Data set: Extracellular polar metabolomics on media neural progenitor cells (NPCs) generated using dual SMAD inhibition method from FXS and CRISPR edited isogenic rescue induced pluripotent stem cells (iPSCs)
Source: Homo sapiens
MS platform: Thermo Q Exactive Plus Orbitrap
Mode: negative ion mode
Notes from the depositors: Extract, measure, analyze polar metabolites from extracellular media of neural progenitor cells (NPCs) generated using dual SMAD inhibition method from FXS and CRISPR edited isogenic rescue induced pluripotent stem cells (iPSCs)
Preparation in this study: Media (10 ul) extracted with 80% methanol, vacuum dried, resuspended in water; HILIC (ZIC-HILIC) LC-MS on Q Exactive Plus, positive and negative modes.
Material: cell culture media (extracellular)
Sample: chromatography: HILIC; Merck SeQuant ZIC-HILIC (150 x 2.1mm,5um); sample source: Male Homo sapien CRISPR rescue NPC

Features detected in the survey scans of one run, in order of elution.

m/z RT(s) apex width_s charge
150.030 409 2.2e5 20 -
119.060 409 2.1e5 19 -
160.062 409 2.1e5 19 -
156.056 409 2.1e5 9 -
138.030 409 2.1e5 17 -
123.019 409 2.0e5 17 -
212.056 409 2.0e5 10 -
199.062 409 1.9e5 10 -
211.073 409 1.9e5 9 -
147.030 409 1.9e5 10 -
191.057 409 1.9e5 19 -
158.071 409 1.9e5 17 -
405.105 409 1.8e5 14 -
199.073 409 1.7e5 7 -
178.061 409 1.7e5 13 -
158.035 409 1.6e5 6 -
176.046 409 1.6e5 14 -
172.051 409 1.6e5 6 -
176.082 409 1.6e5 7 -
169.051 409 1.5e5 13 -
204.088 409 1.5e5 13 -
447.164 409 1.5e5 14 1
182.046 409 1.4e5 10 -
170.046 409 1.4e5 6 -
226.073 409 1.4e5 17 -
117.045 409 1.4e5 6 -
188.093 409 1.4e5 9 -
185.046 409 1.3e5 19 -
142.040 409 1.3e5 19 -
203.057 409 1.3e5 13 -
165.040 409 1.3e5 29 -
229.084 409 1.3e5 16 -
213.078 409 1.3e5 13 -
218.068 409 1.3e5 7 -
136.014 409 1.3e5 10 -
232.084 409 1.2e5 15 -
252.100 409 1.2e5 10 -
215.093 409 1.2e5 10 -
217.072 409 1.2e5 60 -
177.041 409 1.2e5 17 -
137.046 409 1.2e5 10 -
126.055 409 1.2e5 97 -
190.062 409 1.2e5 9 -
97.003 409 1.1e5 10 -
224.094 409 1.1e5 62 -
358.003 409 1.1e5 20 -
197.082 409 1.0e5 7 -
201.089 409 1.0e5 14 -
269.116 409 1.0e5 14 -
267.100 409 1.0e5 16 -
388.892 409 9.8e4 15 -
240.100 409 9.4e4 4 -
246.099 409 9.3e4 21 -
126.019 409 9.3e4 17 -
141.066 409 8.9e4 30 -
156.066 409 8.5e4 27 -
411.089 409 8.2e4 76 1
227.068 409 8.0e4 11 -
258.100 409 7.8e4 9 -
220.101 409 7.6e4 21 -
153.066 409 7.6e4 16 -
254.104 409 7.4e4 37 -
249.089 409 7.4e4 13 -
242.068 409 7.3e4 10 -
229.072 409 7.3e4 76 -
360.130 409 6.8e4 14 -
239.069 409 6.7e4 6 -
253.121 409 6.7e4 13 -
273.111 409 6.5e4 4 -
221.104 409 6.4e4 9 -
270.111 409 6.4e4 6 -
164.057 409 6.3e4 6 -
296.127 409 6.3e4 6 -
231.088 409 6.2e4 10 -
162.041 409 6.2e4 11 -
224.057 409 6.1e4 6 -
256.084 409 6.1e4 4 -
188.082 409 6.0e4 6 -
256.095 409 5.9e4 3 -
244.084 409 8.4e4 56 -
80.964 410 7.0e5 41 -
150.066 410 6.4e5 19 -
82.040 410 5.5e5 19 -
124.050 410 5.1e5 19 -
108.019 410 4.8e5 19 -
110.035 410 4.2e5 19 -
149.046 410 4.1e5 19 -
146.071 410 3.8e5 13 -
99.019 410 3.7e5 19 -
95.024 410 3.3e5 21 -
184.062 410 3.3e5 13 -
164.046 410 2.8e5 9 -
138.066 410 2.7e5 19 -
133.040 410 2.7e5 11 -
105.018 410 2.4e5 33 -
114.018 410 2.4e5 23 -
174.066 410 2.4e5 9 -
111.055 410 2.1e5 19 -
134.071 410 2.1e5 17 -
148.062 410 2.0e5 11 -
97.039 410 2.0e5 19 -
164.082 410 2.0e5 17 -
120.019 410 2.0e5 9 -
135.066 410 1.9e5 17 -
96.055 410 1.8e5 13 -
191.093 410 1.8e5 11 -
162.078 410 1.7e5 13 -
96.008 410 1.7e5 43 -
165.077 410 1.6e5 20 -
176.057 410 1.6e5 9 -
205.072 410 1.6e5 9 -
230.068 410 1.3e5 13 -
135.019 410 1.3e5 16 -
151.061 410 1.3e5 7 -
149.035 410 1.3e5 9 -
167.057 410 1.2e5 87 -
99.044 410 1.2e5 100 -
94.040 410 1.1e5 17 -
189.041 410 1.0e5 6 -
154.061 410 9.9e4 30 -
115.050 410 9.9e4 20 -
356.037 410 9.4e4 10 -
257.115 410 9.4e4 20 -
104.024 410 9.4e4 13 -
150.041 410 8.9e4 30 -
282.111 410 8.0e4 29 -
221.067 410 7.2e4 9 -
244.120 410 7.2e4 6 -
180.054 410 6.6e4 11 -
252.088 410 6.5e4 14 -
281.116 410 6.2e4 7 -
182.056 410 6.1e4 7 -
135.044 412 5.1e5 34 -
139.050 412 2.1e5 20 -
242.104 412 1.5e5 17 -
215.056 412 1.0e5 27 -
96.044 412 9.3e4 13 -
185.111 412 8.7e4 36 -
155.045 412 8.5e4 11 -
78.973 412 6.7e4 26 -
220.046 412 6.3e4 10 -
242.041 412 8.4e4 23 -
484.880 413 1.6e5 27 -
253.086 413 1.5e5 16 -
216.099 413 1.1e5 16 -
136.076 413 8.6e4 7 -
154.086 413 7.4e4 26 -
179.034 415 1.1e5 29 -
139.039 415 9.7e4 7 -
172.992 415 6.7e4 7 -
84.019 416 1.1e5 13 -
98.035 416 9.6e4 7 -
208.061 416 8.4e4 9 -
171.077 416 7.6e4 7 -
121.028 418 2.7e5 103 -
137.939 418 1.6e5 34 -
146.045 418 1.1e5 29 -
168.066 418 6.2e4 13 -
120.065 419 6.0e5 93 -
135.970 419 2.6e5 100 -
74.992 419 2.5e5 60 -
311.902 419 2.3e5 20 -
94.976 419 2.0e5 11 -
156.951 419 9.0e4 19 -
152.034 419 8.7e4 6 -
195.905 419 8.2e4 20 -
143.070 419 7.6e4 20 -
352.858 419 7.5e4 4 -
197.093 419 7.3e4 11 -
95.009 419 6.6e4 9 -
371.868 419 6.2e4 31 -
133.050 420 7.0e5 6 -
135.944 420 3.9e5 87 -
90.970 420 2.8e5 87 -
194.939 420 2.3e5 23 -
312.899 420 1.4e5 20 1
147.029 420 9.9e4 17 -
122.043 420 6.1e4 6 -
164.034 420 6.0e4 11 -
297.153 422 2.8e5 77 -
137.986 422 2.5e5 17 -
101.060 422 1.7e5 103 -
369.153 422 1.1e5 13 1
103.002 422 1.1e5 26 -
168.049 422 7.2e4 23 -
132.037 422 7.1e4 9 -
175.953 422 6.4e4 9 -
157.030 422 6.2e4 11 -
80.964 423 5.9e5 6 -
77.968 423 5.1e5 89 -
118.050 423 9.7e4 21 -
138.055 423 9.4e4 57 -
154.050 423 7.4e4 24 -
155.946 425 6.7e5 67 -
233.924 425 4.9e5 66 1
78.965 425 4.0e5 106 -
234.921 425 3.8e5 50 -
293.891 425 2.8e5 23 1
239.140 425 2.5e5 89 -
370.869 425 2.3e5 32 -
166.017 425 1.7e5 51 -
294.888 425 1.7e5 21 -
232.028 425 8.4e4 24 -
139.039 425 7.5e4 26 -
366.053 425 7.1e4 33 -
174.022 425 6.5e4 7 -
156.943 426 4.3e5 26 -
124.006 426 1.6e5 34 -
171.138 426 1.2e5 101 -
94.971 426 1.1e5 6 -
195.050 428 1.1e5 21 -
148.990 428 9.4e4 11 -
136.935 428 8.8e4 11 -
170.081 428 8.1e4 24 -
94.985 428 7.4e4 7 -
171.077 428 7.2e4 11 -
417.155 428 5.9e4 10 1
106.980 429 6.8e5 11 -
200.056 429 3.7e5 11 -
172.965 429 9.2e4 7 -
136.990 429 8.2e4 20 -
95.009 429 7.7e4 7 -
117.054 429 6.6e4 16 -
130.035 429 6.1e4 11 -
212.937 429 6.1e4 11 -
152.970 429 5.9e4 6 -
79.956 430 1.9e5 11 -
165.018 430 1.8e5 57 -
172.969 430 8.9e4 21 -
177.041 430 6.6e4 10 -
162.041 430 6.6e4 7 -
197.092 430 6.5e4 11 -
165.066 430 6.5e4 9 -
182.046 430 6.3e4 9 -
164.038 432 3.0e5 9 -
148.014 432 1.3e5 90 -
95.012 432 9.1e4 11 -
212.057 432 9.0e4 26 -
110.043 432 5.9e4 7 -
346.879 432 6.6e4 9 -
133.051 433 3.9e5 16 -
94.992 433 2.1e5 49 -
119.060 433 1.0e5 23 -
167.020 433 8.2e4 11 -
179.034 433 7.7e4 13 -
176.046 433 7.5e4 7 -
80.964 435 5.7e5 74 -
260.980 435 2.7e5 11 -
158.035 435 8.2e4 10 -
408.839 436 1.6e5 10 1
176.816 436 1.5e5 11 -
180.812 436 6.6e4 10 -
410.837 436 1.8e5 9 1
297.823 436 1.1e5 4 -
330.862 438 6.8e5 13 1
255.822 438 4.2e5 5 -
257.819 438 4.0e5 5 -
140.918 438 2.7e5 11 -
142.916 438 2.5e5 13 -
258.982 438 2.3e5 12 -
178.814 438 1.7e5 13 -
259.816 438 1.3e5 5 -
94.982 438 1.3e5 6 -
245.114 438 7.6e4 14 -
250.948 438 7.5e4 90 -
299.820 438 7.4e4 4 -
153.055 438 5.9e4 19 -
221.842 438 5.8e4 6 -
197.083 439 7.6e4 9 -
133.051 441 6.4e5 9 -
255.882 441 2.1e5 10 -
253.884 441 1.8e5 10 -
108.038 441 1.7e5 13 -
191.057 441 1.6e5 21 -
167.836 441 1.6e5 14 -
256.879 441 1.4e5 10 -
96.055 441 1.3e5 14 -
153.030 441 1.1e5 11 -
155.035 441 9.2e4 9 -
162.030 441 8.5e4 10 -
98.035 441 7.8e4 6 -
170.046 441 7.5e4 27 -
219.088 441 7.4e4 9 -
168.066 441 7.3e4 17 -
154.061 441 6.9e4 6 -
199.804 442 6.4e5 13 -
180.826 442 4.3e5 11 -
253.086 442 1.5e5 12 -
210.786 442 1.3e5 9 -
134.071 442 1.3e5 24 -
76.003 442 1.3e5 11 -
215.093 442 1.0e5 11 -
95.013 442 9.7e4 11 -
253.737 442 6.4e4 7 -
155.910 443 6.4e5 9 -
230.904 443 4.9e5 7 -
157.907 443 3.9e5 10 -
293.176 443 3.4e5 12 -
208.789 443 2.0e5 7 -
206.791 443 1.6e5 9 -
209.787 443 1.4e5 9 -
207.789 443 1.1e5 6 -
258.837 443 7.7e4 9 -
417.180 443 7.5e4 13 1
252.838 443 6.8e4 7 -
236.799 443 6.5e4 4 -
228.064 443 6.0e4 6 -
358.856 443 5.8e4 9 -
232.901 444 2.2e5 7 -
328.169 444 1.7e5 9 1
231.904 444 9.1e4 9 -
374.869 444 6.5e4 9 1
166.834 445 6.1e5 19 -
262.996 445 5.8e5 6 -
174.838 445 5.2e5 9 -
134.864 445 4.8e5 30 -
184.822 445 4.1e5 13 -
172.841 445 3.2e5 9 -
176.836 445 3.1e5 9 -
110.925 445 1.8e5 19 -
201.801 445 1.5e5 14 -
130.956 445 1.3e5 14 -
171.831 445 1.2e5 17 -
170.023 445 1.1e5 9 -
135.894 445 1.0e5 10 -
159.904 445 9.6e4 7 -
165.066 445 9.3e4 6 -
163.839 446 6.7e5 21 -
165.836 446 6.6e5 23 -
138.874 446 6.3e5 14 -
93.008 446 6.0e5 14 -
136.876 446 5.5e5 16 -
175.062 446 5.5e5 13 -
147.067 446 5.1e5 14 -
107.024 446 4.7e5 14 -
260.998 446 4.6e5 6 -
198.078 446 4.4e5 13 -
212.928 446 3.2e5 17 -
213.089 446 3.1e5 13 -
116.024 446 2.8e5 13 -
168.831 446 2.7e5 17 -
146.035 446 2.6e5 13 -
169.833 446 2.6e5 16 -
228.089 446 2.4e5 4 -
136.862 446 2.3e5 29 -
201.077 446 2.2e5 13 -
94.003 446 2.2e5 7 -
152.046 446 2.1e5 16 -
164.046 446 2.1e5 14 -
140.871 446 2.1e5 16 -
188.057 446 1.8e5 14 -
166.061 446 1.7e5 19 -
135.067 446 1.7e5 6 -
176.057 446 1.7e5 13 -
118.003 446 1.6e5 6 -
199.062 446 1.6e5 9 -
150.030 446 1.5e5 24 -
120.019 446 1.5e5 17 -
146.054 446 1.5e5 14 -
133.059 446 1.5e5 17 -
165.040 446 1.4e5 19 -
176.046 446 1.4e5 9 -
191.093 446 1.4e5 14 -
142.040 446 1.3e5 10 -
112.922 446 1.2e5 17 -
137.046 446 1.1e5 13 -
151.061 446 1.1e5 14 -
140.985 446 1.1e5 9 -
170.832 446 1.1e5 14 -
172.070 446 9.9e4 6 -
197.093 446 9.7e4 6 -
266.116 446 8.5e4 4 -
257.939 446 8.3e4 19 -
155.045 446 7.0e4 6 -
294.111 446 6.0e4 4 -
336.899 447 5.7e5 13 1
311.912 447 3.5e5 11 -
335.902 447 1.5e5 11 -
260.918 447 1.3e5 13 -
315.905 447 7.4e4 14 -
464.861 447 6.4e4 13 -
210.078 448 2.1e5 26 -
123.019 448 2.0e5 14 -
185.082 448 1.7e5 24 -
204.088 448 1.5e5 11 -
277.931 448 1.4e5 12 -
140.045 448 1.4e5 14 -
150.041 448 1.3e5 21 -
162.077 448 1.3e5 23 -
148.062 448 1.1e5 7 -
180.859 448 9.1e4 10 -
185.046 448 8.0e4 21 -
220.083 448 7.5e4 10 -
235.921 448 7.2e4 13 -
377.086 448 4.6e5 14 1
331.014 448 7.4e4 14 -
329.923 449 3.6e5 13 -
286.047 449 1.7e5 10 -
362.027 449 9.1e4 14 -
109.028 449 8.3e4 9 -
